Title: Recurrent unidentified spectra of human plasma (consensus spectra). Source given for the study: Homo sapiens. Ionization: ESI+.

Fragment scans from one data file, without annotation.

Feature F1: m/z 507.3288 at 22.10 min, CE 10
strong (>30%): 507.3293
weak (<5%): 470.3273

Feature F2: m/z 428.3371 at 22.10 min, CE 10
strong (>30%): 387.1676 428.3377
medium (5-30%): 388.1701
weak (<5%): 184.0734 369.1950 375.2161 393.2390 405.1784 406.1853

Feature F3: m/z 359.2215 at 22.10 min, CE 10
strong (>30%): 262.2529 359.2211
medium (5-30%): 109.0649 319.1943 337.2051 341.2107 342.2142
weak (<5%): 81.0699 93.0699 119.0855 121.1011 131.0854 165.0908 171.1164 184.0734 227.1431 245.2265 263.1617 263.2564 267.2099 319.1232 319.2265 320.1975 323.2005 324.2035 337.1315 338.2089 343.2280

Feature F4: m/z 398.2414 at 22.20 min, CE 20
strong (>30%): 398.2414

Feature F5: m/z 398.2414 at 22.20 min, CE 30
strong (>30%): 398.2414
weak (<5%): 85.0280 86.0958 319.1938 337.2048

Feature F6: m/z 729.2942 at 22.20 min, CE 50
strong (>30%): 195.0619 281.0987
medium (5-30%): 86.0954 124.9988 184.0724 213.0724 282.1021 299.1093 367.1356
weak (<5%): 60.0796 109.0249 127.0355 196.0652 236.0882 385.1463 453.1725

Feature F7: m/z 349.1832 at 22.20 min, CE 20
strong (>30%): 349.1822
weak (<5%): 95.0851 109.1008 171.1199 285.1009 303.1114 308.1257 331.2261 331.2623

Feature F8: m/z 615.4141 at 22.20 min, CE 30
strong (>30%): 345.1948
medium (5-30%): 327.1842 346.1983 368.2109 615.4135
weak (<5%): 363.2054

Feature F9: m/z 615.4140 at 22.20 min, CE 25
strong (>30%): 345.1948 615.4138
medium (5-30%): 327.1843 346.1983 363.2055 368.2108
weak (<5%): 104.1073 184.0735

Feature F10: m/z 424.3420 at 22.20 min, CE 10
strong (>30%): 424.3421

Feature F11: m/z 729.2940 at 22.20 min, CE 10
strong (>30%): 729.2937
weak (<5%): 184.0733

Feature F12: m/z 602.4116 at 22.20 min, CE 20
strong (>30%): 171.1379 184.0733
medium (5-30%): 89.0597 104.1070 133.0860 478.3298
weak (<5%): 81.0699 95.0856 172.1413 177.1123 215.1643 262.2525 265.2525 269.1283 303.2167 408.2170 426.2284
